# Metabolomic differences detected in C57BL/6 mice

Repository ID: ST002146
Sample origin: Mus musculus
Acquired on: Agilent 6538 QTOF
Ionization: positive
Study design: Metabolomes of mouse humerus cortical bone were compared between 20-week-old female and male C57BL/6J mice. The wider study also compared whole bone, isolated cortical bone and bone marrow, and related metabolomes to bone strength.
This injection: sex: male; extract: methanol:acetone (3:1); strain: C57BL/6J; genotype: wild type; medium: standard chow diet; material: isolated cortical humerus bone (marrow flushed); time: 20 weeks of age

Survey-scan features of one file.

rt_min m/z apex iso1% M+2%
4.38 536.914 2.2e3 - -
4.38 652.823 2.2e3 - -
4.38 641.798 2.1e3 - -
4.38 981.734 2.0e3 85 -
4.38 840.806 2.0e3 - -
4.38 861.730 1.9e3 - -
4.38 511.893 1.9e3 - -
4.38 1013.690 1.9e3 - -
4.38 342.856 1.7e3 - -
4.38 814.805 1.7e3 - -
4.38 908.789 1.6e3 - -
4.38 902.733 1.4e3 - -
4.38 1144.698 1.4e3 - -
4.41 169.168 7.2e3 - -
4.41 190.908 6.4e3 - -
4.41 405.892 5.0e3 - -
4.41 696.429 4.7e3 40 -
4.41 557.841 4.1e3 32 39
4.41 478.830 3.9e3 - -
4.41 462.855 3.8e3 - -
4.41 135.102 3.6e3 - -
4.41 669.375 3.6e3 - -
4.41 206.880 3.5e3 - -
4.41 659.889 3.3e3 - -
4.41 599.821 3.1e3 - -
4.41 378.160 2.9e3 - -
4.41 389.916 2.8e3 - -
4.41 709.782 2.7e3 - -
4.41 573.815 2.5e3 - -
4.41 698.762 2.4e3 - -
4.41 260.892 2.3e3 - -
4.41 829.784 2.2e3 - -
4.41 929.723 2.1e3 - -
4.41 656.792 2.1e3 - -
4.41 630.780 2.1e3 - -
4.41 651.837 2.0e3 - -
4.41 1092.695 1.9e3 - -
4.41 913.751 1.8e3 - -
4.41 945.707 1.7e3 - -
4.41 491.847 1.6e3 - -
